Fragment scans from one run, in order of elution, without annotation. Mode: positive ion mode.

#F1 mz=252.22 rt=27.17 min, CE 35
|| MZ || relative abundance ||
|| 207.10 || 100 ||
|| 234.14 || 7 ||

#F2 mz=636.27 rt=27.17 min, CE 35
|| MZ || relative abundance ||
|| 468.18 || 3 ||
|| 469.24 || 5 ||
|| 590.38 || 2 ||
|| 608.30 || 3 ||
|| 617.42 || 13 ||
|| 618.26 || 100 ||

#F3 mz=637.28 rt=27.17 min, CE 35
|| MZ || relative abundance ||
|| 469.24 || 4 ||
|| 470.23 || 4 ||
|| 591.40 || 3 ||
|| 609.27 || 3 ||
|| 617.69 || 3 ||
|| 618.53 || 21 ||
|| 619.24 || 100 ||

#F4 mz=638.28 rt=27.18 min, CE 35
|| MZ || relative abundance ||
|| 470.25 || 5 ||
|| 471.25 || 3 ||
|| 592.40 || 2 ||
|| 610.24 || 2 ||
|| 619.22 || 35 ||
|| 620.22 || 100 ||

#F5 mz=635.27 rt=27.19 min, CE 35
|| MZ || relative abundance ||
|| 468.23 || 10 ||
|| 469.30 || 3 ||
|| 480.22 || 3 ||
|| 498.06 || 3 ||
|| 589.38 || 3 ||
|| 605.26 || 3 ||
|| 607.33 || 3 ||
|| 615.22 || 5 ||
|| 617.23 || 100 ||
|| 618.22 || 54 ||

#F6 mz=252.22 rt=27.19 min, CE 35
|| MZ || relative abundance ||
|| 207.06 || 100 ||
|| 234.20 || 8 ||

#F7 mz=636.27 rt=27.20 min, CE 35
|| MZ || relative abundance ||
|| 468.20 || 4 ||
|| 469.30 || 5 ||
|| 481.28 || 2 ||
|| 590.38 || 3 ||
|| 608.35 || 2 ||
|| 617.24 || 25 ||
|| 618.27 || 100 ||

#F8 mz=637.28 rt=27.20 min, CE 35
|| MZ || relative abundance ||
|| 468.18 || 2 ||
|| 469.21 || 6 ||
|| 470.22 || 5 ||
|| 481.30 || 2 ||
|| 590.21 || 2 ||
|| 591.39 || 4 ||
|| 609.26 || 3 ||
|| 618.42 || 72 ||
|| 619.24 || 100 ||

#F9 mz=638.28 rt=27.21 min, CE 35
|| MZ || relative abundance ||
|| 469.28 || 2 ||
|| 470.23 || 5 ||
|| 471.25 || 4 ||
|| 592.35 || 3 ||
|| 610.24 || 3 ||
|| 619.41 || 49 ||
|| 620.29 || 100 ||

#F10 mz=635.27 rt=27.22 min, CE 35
|| MZ || relative abundance ||
|| 468.19 || 7 ||
|| 469.26 || 3 ||
|| 480.24 || 2 ||
|| 498.15 || 2 ||
|| 589.26 || 2 ||
|| 615.20 || 5 ||
|| 617.16 || 100 ||
|| 618.28 || 48 ||

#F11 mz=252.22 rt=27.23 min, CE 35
|| MZ || relative abundance ||
|| 207.12 || 100 ||
|| 234.12 || 10 ||

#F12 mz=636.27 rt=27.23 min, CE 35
|| MZ || relative abundance ||
|| 468.23 || 5 ||
|| 469.31 || 6 ||
|| 481.24 || 2 ||
|| 590.33 || 3 ||
|| 617.43 || 42 ||
|| 618.28 || 100 ||

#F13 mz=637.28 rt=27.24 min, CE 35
|| MZ || relative abundance ||
|| 468.40 || 2 ||
|| 469.23 || 5 ||
|| 470.27 || 5 ||
|| 591.39 || 3 ||
|| 609.25 || 3 ||
|| 618.44 || 55 ||
|| 619.25 || 100 ||

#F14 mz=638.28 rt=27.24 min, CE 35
|| MZ || relative abundance ||
|| 470.30 || 5 ||
|| 471.28 || 3 ||
|| 592.30 || 3 ||
|| 619.37 || 19 ||
|| 620.25 || 100 ||

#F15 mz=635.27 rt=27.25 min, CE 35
|| MZ || relative abundance ||
|| 468.27 || 8 ||
|| 469.29 || 2 ||
|| 480.23 || 3 ||
|| 498.16 || 3 ||
|| 607.30 || 2 ||
|| 615.22 || 4 ||
|| 617.22 || 100 ||
|| 618.24 || 50 ||

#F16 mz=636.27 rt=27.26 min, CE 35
|| MZ || relative abundance ||
|| 468.16 || 6 ||
|| 469.28 || 7 ||
|| 481.19 || 2 ||
|| 499.22 || 2 ||
|| 590.32 || 3 ||
|| 608.23 || 2 ||
|| 617.40 || 66 ||
|| 618.25 || 100 ||

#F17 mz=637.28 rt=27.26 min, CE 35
|| MZ || relative abundance ||
|| 469.24 || 5 ||
|| 470.24 || 5 ||
|| 591.30 || 3 ||
|| 609.26 || 3 ||
|| 618.42 || 46 ||
|| 619.27 || 100 ||

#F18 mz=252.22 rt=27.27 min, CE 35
|| MZ || relative abundance ||
|| 207.04 || 100 ||
|| 234.13 || 11 ||

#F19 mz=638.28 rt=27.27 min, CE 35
|| MZ || relative abundance ||
|| 469.24 || 2 ||
|| 470.27 || 3 ||
|| 471.24 || 3 ||
|| 592.35 || 2 ||
|| 610.23 || 2 ||
|| 619.35 || 26 ||
|| 620.26 || 100 ||

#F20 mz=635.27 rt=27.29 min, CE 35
|| MZ || relative abundance ||
|| 468.16 || 8 ||
|| 469.29 || 3 ||
|| 480.22 || 2 ||
|| 498.15 || 2 ||
|| 589.24 || 2 ||
|| 607.24 || 2 ||
|| 615.25 || 4 ||
|| 617.16 || 100 ||
|| 618.25 || 52 ||

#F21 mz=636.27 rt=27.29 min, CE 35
|| MZ || relative abundance ||
|| 468.25 || 5 ||
|| 469.23 || 6 ||
|| 481.25 || 2 ||
|| 590.35 || 2 ||
|| 608.36 || 2 ||
|| 617.40 || 43 ||
|| 618.29 || 100 ||

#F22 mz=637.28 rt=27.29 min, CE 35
|| MZ || relative abundance ||
|| 469.21 || 4 ||
|| 470.25 || 4 ||
|| 591.33 || 3 ||
|| 609.25 || 2 ||
|| 618.22 || 33 ||
|| 619.25 || 100 ||

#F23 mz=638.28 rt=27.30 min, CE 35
|| MZ || relative abundance ||
|| 469.44 || 4 ||
|| 470.30 || 5 ||
|| 471.27 || 3 ||
|| 592.29 || 3 ||
|| 610.35 || 2 ||
|| 619.42 || 58 ||
|| 620.27 || 100 ||

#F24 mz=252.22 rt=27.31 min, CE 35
|| MZ || relative abundance ||
|| 205.87 || 3 ||
|| 207.09 || 100 ||
|| 211.14 || 2 ||
|| 234.10 || 17 ||
|| 242.84 || 2 ||

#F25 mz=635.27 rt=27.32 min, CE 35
|| MZ || relative abundance ||
|| 468.20 || 10 ||
|| 469.26 || 3 ||
|| 480.16 || 3 ||
|| 498.23 || 3 ||
|| 589.28 || 2 ||
|| 607.32 || 2 ||
|| 615.26 || 3 ||
|| 617.21 || 100 ||
|| 618.24 || 54 ||

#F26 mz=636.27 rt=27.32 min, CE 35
|| MZ || relative abundance ||
|| 468.27 || 6 ||
|| 469.20 || 6 ||
|| 481.24 || 3 ||
|| 498.17 || 2 ||
|| 499.26 || 2 ||
|| 590.33 || 3 ||
|| 608.38 || 3 ||
|| 617.45 || 61 ||
|| 618.27 || 100 ||

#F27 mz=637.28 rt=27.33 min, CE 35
|| MZ || relative abundance ||
|| 468.34 || 2 ||
|| 469.26 || 6 ||
|| 470.27 || 5 ||
|| 482.20 || 2 ||
|| 499.23 || 2 ||
|| 591.28 || 3 ||
|| 609.36 || 2 ||
|| 618.40 || 64 ||
|| 619.25 || 100 ||

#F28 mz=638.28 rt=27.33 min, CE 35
|| MZ || relative abundance ||
|| 469.33 || 2 ||
|| 470.30 || 4 ||
|| 471.17 || 3 ||
|| 592.40 || 2 ||
|| 610.29 || 2 ||
|| 619.38 || 31 ||
|| 620.25 || 100 ||

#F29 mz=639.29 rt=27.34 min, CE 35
|| MZ || relative abundance ||
|| 470.42 || 2 ||
|| 471.26 || 3 ||
|| 472.26 || 2 ||
|| 621.15 || 100 ||

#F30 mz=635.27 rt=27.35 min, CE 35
|| MZ || relative abundance ||
|| 468.17 || 9 ||
|| 469.17 || 3 ||
|| 480.24 || 4 ||
|| 498.13 || 4 ||
|| 589.39 || 3 ||
|| 607.23 || 2 ||
|| 615.13 || 3 ||
|| 617.24 || 100 ||
|| 618.27 || 47 ||

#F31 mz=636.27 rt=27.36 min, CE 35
|| MZ || relative abundance ||
|| 468.22 || 5 ||
|| 469.23 || 7 ||
|| 481.28 || 2 ||
|| 590.31 || 2 ||
|| 608.29 || 2 ||
|| 617.24 || 33 ||
|| 618.28 || 100 ||

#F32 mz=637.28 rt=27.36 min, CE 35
|| MZ || relative abundance ||
|| 469.24 || 5 ||
|| 470.25 || 5 ||
|| 482.25 || 2 ||
|| 591.30 || 3 ||
|| 609.29 || 3 ||
|| 618.44 || 44 ||
|| 619.27 || 100 ||

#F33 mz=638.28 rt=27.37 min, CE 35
|| MZ || relative abundance ||
|| 470.29 || 5 ||
|| 471.26 || 4 ||
|| 592.29 || 2 ||
|| 610.19 || 2 ||
|| 619.44 || 33 ||
|| 620.28 || 100 ||

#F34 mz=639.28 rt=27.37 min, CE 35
|| MZ || relative abundance ||
|| 470.19 || 2 ||
|| 471.28 || 3 ||
|| 621.21 || 100 ||

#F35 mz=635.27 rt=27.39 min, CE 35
|| MZ || relative abundance ||
|| 468.15 || 9 ||
|| 469.25 || 3 ||
|| 480.21 || 3 ||
|| 498.17 || 3 ||
|| 589.31 || 3 ||
|| 607.29 || 2 ||
|| 615.23 || 3 ||
|| 617.19 || 100 ||
|| 618.24 || 54 ||

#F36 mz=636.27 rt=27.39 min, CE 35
|| MZ || relative abundance ||
|| 468.23 || 3 ||
|| 469.30 || 5 ||
|| 481.19 || 3 ||
|| 590.38 || 2 ||
|| 608.35 || 2 ||
|| 617.43 || 29 ||
|| 618.22 || 100 ||

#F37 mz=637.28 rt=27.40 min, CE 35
|| MZ || relative abundance ||
|| 469.18 || 4 ||
|| 470.31 || 5 ||
|| 591.31 || 3 ||
|| 609.22 || 2 ||
|| 617.66 || 2 ||
|| 618.45 || 32 ||
|| 619.28 || 100 ||

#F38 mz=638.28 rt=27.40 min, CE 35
|| MZ || relative abundance ||
|| 469.41 || 3 ||
|| 470.26 || 4 ||
|| 471.21 || 4 ||
|| 501.26 || 2 ||
|| 592.31 || 3 ||
|| 610.26 || 2 ||
|| 619.38 || 39 ||
|| 620.23 || 100 ||

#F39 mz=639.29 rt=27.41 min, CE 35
|| MZ || relative abundance ||
|| 471.22 || 4 ||
|| 472.24 || 2 ||
|| 620.47 || 12 ||
|| 621.26 || 100 ||

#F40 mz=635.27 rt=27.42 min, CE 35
|| MZ || relative abundance ||
|| 398.24 || 2 ||
|| 468.19 || 13 ||
|| 469.30 || 4 ||
|| 480.21 || 4 ||
|| 498.15 || 4 ||
|| 589.24 || 4 ||
|| 590.23 || 2 ||
|| 607.27 || 3 ||
|| 615.14 || 5 ||
|| 616.57 || 16 ||
|| 617.24 || 100 ||
|| 618.23 || 57 ||

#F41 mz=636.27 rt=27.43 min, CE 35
|| MZ || relative abundance ||
|| 468.15 || 5 ||
|| 469.21 || 7 ||
|| 481.26 || 3 ||
|| 499.27 || 2 ||
|| 590.40 || 2 ||
|| 608.38 || 3 ||
|| 617.44 || 50 ||
|| 618.26 || 100 ||

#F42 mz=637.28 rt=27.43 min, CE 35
|| MZ || relative abundance ||
|| 469.22 || 5 ||
|| 470.25 || 5 ||
|| 591.30 || 3 ||
|| 609.24 || 3 ||
|| 618.42 || 28 ||
|| 619.21 || 100 ||

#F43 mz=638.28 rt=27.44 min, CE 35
|| MZ || relative abundance ||
|| 470.23 || 4 ||
|| 471.23 || 3 ||
|| 501.23 || 3 ||
|| 592.33 || 3 ||
|| 610.26 || 2 ||
|| 619.45 || 17 ||
|| 620.25 || 100 ||

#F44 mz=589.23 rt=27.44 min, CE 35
|| MZ || relative abundance ||
|| 437.20 || 4 ||
|| 438.17 || 2 ||
|| 561.30 || 2 ||
|| 571.16 || 100 ||

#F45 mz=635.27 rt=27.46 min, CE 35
|| MZ || relative abundance ||
|| 468.19 || 8 ||
|| 469.23 || 3 ||
|| 480.23 || 3 ||
|| 498.12 || 4 ||
|| 589.24 || 2 ||
|| 607.25 || 2 ||
|| 615.22 || 5 ||
|| 617.19 || 100 ||
|| 618.31 || 48 ||

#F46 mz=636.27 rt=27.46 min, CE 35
|| MZ || relative abundance ||
|| 468.16 || 4 ||
|| 469.20 || 6 ||
|| 481.22 || 3 ||
|| 499.29 || 2 ||
|| 590.38 || 3 ||
|| 608.28 || 2 ||
|| 617.41 || 17 ||
|| 618.27 || 100 ||

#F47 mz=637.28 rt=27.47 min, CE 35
|| MZ || relative abundance ||
|| 469.21 || 4 ||
|| 470.19 || 5 ||
|| 500.26 || 2 ||
|| 591.25 || 3 ||
|| 609.22 || 3 ||
|| 618.43 || 29 ||
|| 619.23 || 100 ||

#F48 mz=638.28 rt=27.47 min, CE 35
|| MZ || relative abundance ||
|| 470.32 || 5 ||
|| 471.28 || 3 ||
|| 483.25 || 2 ||
|| 500.33 || 2 ||
|| 501.20 || 8 ||
|| 592.30 || 3 ||
|| 610.26 || 2 ||
|| 619.48 || 32 ||
|| 620.30 || 100 ||

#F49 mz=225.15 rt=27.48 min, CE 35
|| MZ || relative abundance ||
|| 109.08 || 14 ||
|| 121.22 || 3 ||
|| 123.19 || 11 ||
|| 139.16 || 5 ||
|| 147.19 || 3 ||
|| 149.25 || 4 ||
|| 165.13 || 16 ||
|| 167.13 || 48 ||
|| 179.23 || 5 ||
|| 183.16 || 19 ||
|| 184.00 || 5 ||
|| 189.18 || 7 ||
|| 197.09 || 3 ||
|| 204.26 || 3 ||
|| 207.18 || 50 ||
|| 208.36 || 10 ||
|| 209.08 || 100 ||
|| 211.01 || 13 ||

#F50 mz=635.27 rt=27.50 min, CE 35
|| MZ || relative abundance ||
|| 398.26 || 2 ||
|| 468.23 || 11 ||
|| 469.20 || 3 ||
|| 480.19 || 3 ||
|| 498.20 || 4 ||
|| 589.28 || 4 ||
|| 590.34 || 2 ||
|| 605.24 || 3 ||
|| 606.24 || 2 ||
|| 607.18 || 3 ||
|| 615.25 || 6 ||
|| 616.47 || 11 ||
|| 617.26 || 100 ||
|| 618.25 || 51 ||

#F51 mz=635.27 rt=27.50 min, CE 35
|| MZ || relative abundance ||
|| 468.21 || 6 ||
|| 469.25 || 6 ||
|| 481.34 || 2 ||
|| 498.21 || 2 ||
|| 499.28 || 3 ||
|| 590.31 || 3 ||
|| 608.26 || 4 ||
|| 617.24 || 39 ||
|| 618.23 || 100 ||
|| 626.67 || 2 ||

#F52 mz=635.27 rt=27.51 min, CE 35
|| MZ || relative abundance ||
|| 469.23 || 5 ||
|| 470.28 || 4 ||
|| 481.24 || 2 ||
|| 500.26 || 2 ||
|| 591.44 || 3 ||
|| 609.15 || 4 ||
|| 618.20 || 31 ||
|| 619.25 || 100 ||

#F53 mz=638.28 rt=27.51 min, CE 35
|| MZ || relative abundance ||
|| 470.20 || 4 ||
|| 471.29 || 3 ||
|| 501.17 || 14 ||
|| 592.37 || 2 ||
|| 610.24 || 4 ||
|| 619.43 || 16 ||
|| 620.24 || 100 ||

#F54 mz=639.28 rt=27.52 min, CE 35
|| MZ || relative abundance ||
|| 470.22 || 2 ||
|| 471.26 || 3 ||
|| 472.20 || 2 ||
|| 501.26 || 5 ||
|| 502.27 || 9 ||
|| 593.33 || 3 ||
|| 611.26 || 2 ||
|| 620.08 || 3 ||
|| 621.21 || 100 ||
|| 629.88 || 2 ||

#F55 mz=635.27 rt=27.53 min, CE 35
|| MZ || relative abundance ||
|| 468.15 || 10 ||
|| 469.23 || 4 ||
|| 480.13 || 5 ||
|| 496.12 || 2 ||
|| 498.19 || 5 ||
|| 499.20 || 2 ||
|| 587.20 || 3 ||
|| 588.36 || 2 ||
|| 589.35 || 4 ||
|| 590.35 || 2 ||
|| 605.10 || 6 ||
|| 606.16 || 5 ||
|| 607.23 || 5 ||
|| 608.21 || 3 ||
|| 615.16 || 11 ||
|| 616.71 || 34 ||
|| 617.32 || 100 ||
|| 618.20 || 64 ||

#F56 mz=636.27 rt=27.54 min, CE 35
|| MZ || relative abundance ||
|| 468.22 || 4 ||
|| 469.21 || 6 ||
|| 481.23 || 2 ||
|| 498.27 || 3 ||
|| 499.25 || 3 ||
|| 590.26 || 4 ||
|| 608.25 || 6 ||
|| 617.39 || 33 ||
|| 618.25 || 100 ||
|| 626.55 || 2 ||

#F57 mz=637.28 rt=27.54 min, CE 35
|| MZ || relative abundance ||
|| 469.21 || 4 ||
|| 470.23 || 5 ||
|| 499.32 || 3 ||
|| 591.32 || 4 ||
|| 608.14 || 2 ||
|| 609.16 || 7 ||
|| 618.39 || 28 ||
|| 619.23 || 100 ||

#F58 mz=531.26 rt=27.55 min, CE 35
|| MZ || relative abundance ||
|| 186.44 || 9 ||
|| 247.15 || 62 ||
|| 248.11 || 64 ||
|| 264.02 || 16 ||
|| 265.24 || 10 ||
|| 376.40 || 7 ||
|| 383.25 || 11 ||
|| 385.15 || 13 ||
|| 402.50 || 10 ||
|| 460.25 || 8 ||
|| 468.36 || 9 ||
|| 478.05 || 16 ||
|| 486.10 || 8 ||
|| 487.14 || 7 ||
|| 495.30 || 20 ||
|| 513.14 || 100 ||
|| 514.10 || 16 ||
|| 522.08 || 19 ||

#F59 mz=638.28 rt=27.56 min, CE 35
|| MZ || relative abundance ||
|| 470.22 || 4 ||
|| 471.24 || 3 ||
|| 483.23 || 2 ||
|| 500.26 || 3 ||
|| 501.19 || 24 ||
|| 592.34 || 4 ||
|| 609.38 || 3 ||
|| 610.18 || 5 ||
|| 619.38 || 25 ||
|| 620.24 || 100 ||

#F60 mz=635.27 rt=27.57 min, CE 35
|| MZ || relative abundance ||
|| 468.33 || 9 ||
|| 469.25 || 3 ||
|| 472.26 || 2 ||
|| 480.14 || 4 ||
|| 481.27 || 2 ||
|| 498.18 || 6 ||
|| 499.25 || 3 ||
|| 587.20 || 3 ||
|| 589.27 || 4 ||
|| 590.28 || 3 ||
|| 605.23 || 11 ||
|| 606.30 || 6 ||
|| 607.32 || 5 ||
|| 608.33 || 4 ||
|| 615.20 || 12 ||
|| 616.46 || 18 ||
|| 617.26 || 100 ||
|| 618.21 || 57 ||

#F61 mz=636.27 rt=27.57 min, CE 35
|| MZ || relative abundance ||
|| 468.16 || 3 ||
|| 469.19 || 5 ||
|| 481.22 || 2 ||
|| 498.24 || 2 ||
|| 499.19 || 3 ||
|| 590.30 || 4 ||
|| 607.67 || 3 ||
|| 608.37 || 5 ||
|| 617.30 || 16 ||
|| 618.20 || 100 ||
|| 626.80 || 2 ||

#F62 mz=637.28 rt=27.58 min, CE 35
|| MZ || relative abundance ||
|| 469.20 || 4 ||
|| 470.34 || 4 ||
|| 499.40 || 3 ||
|| 500.19 || 3 ||
|| 591.24 || 6 ||
|| 608.22 || 3 ||
|| 609.24 || 7 ||
|| 617.62 || 2 ||
|| 618.37 || 27 ||
|| 619.25 || 100 ||

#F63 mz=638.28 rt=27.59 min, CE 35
|| MZ || relative abundance ||
|| 469.27 || 2 ||
|| 470.27 || 3 ||
|| 471.27 || 3 ||
|| 501.12 || 28 ||
|| 592.25 || 4 ||
|| 609.33 || 3 ||
|| 610.24 || 7 ||
|| 619.33 || 12 ||
|| 620.21 || 100 ||

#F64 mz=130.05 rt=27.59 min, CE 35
|| MZ || relative abundance ||
|| 74.06 || 4 ||
|| 83.93 || 100 ||
|| 102.09 || 3 ||
|| 111.97 || 2 ||

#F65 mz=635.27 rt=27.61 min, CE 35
|| MZ || relative abundance ||
|| 468.18 || 10 ||
|| 469.21 || 4 ||
|| 472.16 || 4 ||
|| 480.20 || 5 ||
|| 497.24 || 2 ||
|| 498.28 || 8 ||
|| 499.25 || 2 ||
|| 587.24 || 3 ||
|| 589.26 || 4 ||
|| 590.32 || 3 ||
|| 605.23 || 12 ||
|| 606.28 || 8 ||
|| 607.30 || 7 ||
|| 608.22 || 5 ||
|| 615.18 || 14 ||
|| 616.44 || 21 ||
|| 617.28 || 100 ||
|| 618.21 || 57 ||

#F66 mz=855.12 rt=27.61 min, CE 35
|| MZ || relative abundance ||
|| 337.17 || 3 ||
|| 365.16 || 3 ||
|| 395.16 || 3 ||
|| 419.14 || 31 ||
|| 420.33 || 8 ||
|| 421.15 || 25 ||
|| 422.07 || 6 ||
|| 437.12 || 13 ||
|| 438.21 || 3 ||
|| 445.19 || 5 ||
|| 703.10 || 4 ||
|| 704.29 || 3 ||
|| 811.10 || 14 ||
|| 812.20 || 8 ||
|| 827.13 || 4 ||
|| 837.13 || 100 ||
|| 838.16 || 51 ||
|| 855.13 || 11 ||

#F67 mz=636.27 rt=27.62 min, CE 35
|| MZ || relative abundance ||
|| 468.30 || 4 ||
|| 469.23 || 6 ||
|| 481.24 || 3 ||
|| 498.20 || 3 ||
|| 499.26 || 4 ||
|| 590.31 || 4 ||
|| 607.22 || 4 ||
|| 608.23 || 8 ||
|| 617.37 || 32 ||
|| 618.25 || 100 ||
|| 626.77 || 3 ||

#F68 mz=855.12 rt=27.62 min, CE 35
|| MZ || relative abundance ||
|| 395.16 || 4 ||
|| 419.19 || 35 ||
|| 420.15 || 19 ||
|| 421.14 || 35 ||
|| 422.15 || 16 ||
|| 437.17 || 13 ||
|| 438.16 || 9 ||
|| 445.12 || 7 ||
|| 446.14 || 5 ||
|| 703.14 || 5 ||
|| 704.16 || 5 ||
|| 811.26 || 13 ||
|| 812.24 || 13 ||
|| 813.21 || 9 ||
|| 837.12 || 85 ||
|| 838.15 || 100 ||
|| 839.16 || 52 ||
|| 855.15 || 57 ||

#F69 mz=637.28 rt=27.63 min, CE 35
|| MZ || relative abundance ||
|| 469.20 || 2 ||
|| 470.15 || 4 ||
|| 482.22 || 2 ||
|| 499.15 || 3 ||
|| 500.27 || 3 ||
|| 591.15 || 5 ||
|| 608.33 || 3 ||
|| 609.23 || 7 ||
|| 619.13 || 100 ||
|| 627.87 || 3 ||

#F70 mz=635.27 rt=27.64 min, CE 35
|| MZ || relative abundance ||
|| 468.09 || 9 ||
|| 472.25 || 4 ||
|| 480.23 || 4 ||
|| 496.18 || 4 ||
|| 497.24 || 5 ||
|| 498.23 || 9 ||
|| 499.20 || 4 ||
|| 587.30 || 3 ||
|| 589.33 || 3 ||
|| 590.39 || 3 ||
|| 605.21 || 12 ||
|| 606.20 || 9 ||
|| 607.20 || 7 ||
|| 608.36 || 5 ||
|| 615.18 || 14 ||
|| 616.45 || 26 ||
|| 617.22 || 100 ||
|| 618.26 || 52 ||

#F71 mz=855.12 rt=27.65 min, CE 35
|| MZ || relative abundance ||
|| 337.17 || 3 ||
|| 365.13 || 4 ||
|| 395.16 || 4 ||
|| 403.19 || 3 ||
|| 419.16 || 31 ||
|| 420.11 || 8 ||
|| 421.10 || 27 ||
|| 422.25 || 6 ||
|| 437.11 || 14 ||
|| 445.14 || 6 ||
|| 637.10 || 3 ||
|| 703.21 || 5 ||
|| 811.08 || 13 ||
|| 812.07 || 8 ||
|| 827.16 || 4 ||
|| 837.08 || 100 ||
|| 838.16 || 52 ||
|| 855.09 || 11 ||

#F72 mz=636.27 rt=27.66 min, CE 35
|| MZ || relative abundance ||
|| 468.21 || 2 ||
|| 469.23 || 5 ||
|| 481.25 || 3 ||
|| 498.20 || 4 ||
|| 499.25 || 5 ||
|| 590.27 || 4 ||
|| 608.30 || 8 ||
|| 618.18 || 100 ||
|| 626.95 || 4 ||

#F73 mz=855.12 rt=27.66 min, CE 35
|| MZ || relative abundance ||
|| 337.14 || 4 ||
|| 395.28 || 6 ||
|| 419.12 || 30 ||
|| 420.17 || 17 ||
|| 421.18 || 30 ||
|| 422.13 || 17 ||
|| 437.21 || 14 ||
|| 438.16 || 7 ||
|| 445.11 || 7 ||
|| 703.10 || 4 ||
|| 704.19 || 5 ||
|| 811.18 || 11 ||
|| 812.20 || 12 ||
|| 813.17 || 8 ||
|| 837.17 || 75 ||
|| 838.16 || 100 ||
|| 839.13 || 49 ||
|| 855.14 || 54 ||

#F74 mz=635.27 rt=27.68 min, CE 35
|| MZ || relative abundance ||
|| 468.16 || 7 ||
|| 469.27 || 4 ||
|| 472.27 || 5 ||
|| 480.26 || 3 ||
|| 496.23 || 14 ||
|| 497.29 || 9 ||
|| 498.20 || 14 ||
|| 499.18 || 5 ||
|| 590.27 || 3 ||
|| 605.17 || 8 ||
|| 606.26 || 6 ||
|| 607.20 || 7 ||
|| 608.24 || 5 ||
|| 615.19 || 17 ||
|| 616.38 || 20 ||
|| 617.21 || 100 ||
|| 618.20 || 54 ||
|| 626.07 || 4 ||

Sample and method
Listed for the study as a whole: Physcomitrium patens, blank sample
MS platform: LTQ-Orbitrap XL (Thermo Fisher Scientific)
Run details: strain: Gransden; organism: Physcomitrium patens; tissue: gametophore; treatment: 14C treatment
Study: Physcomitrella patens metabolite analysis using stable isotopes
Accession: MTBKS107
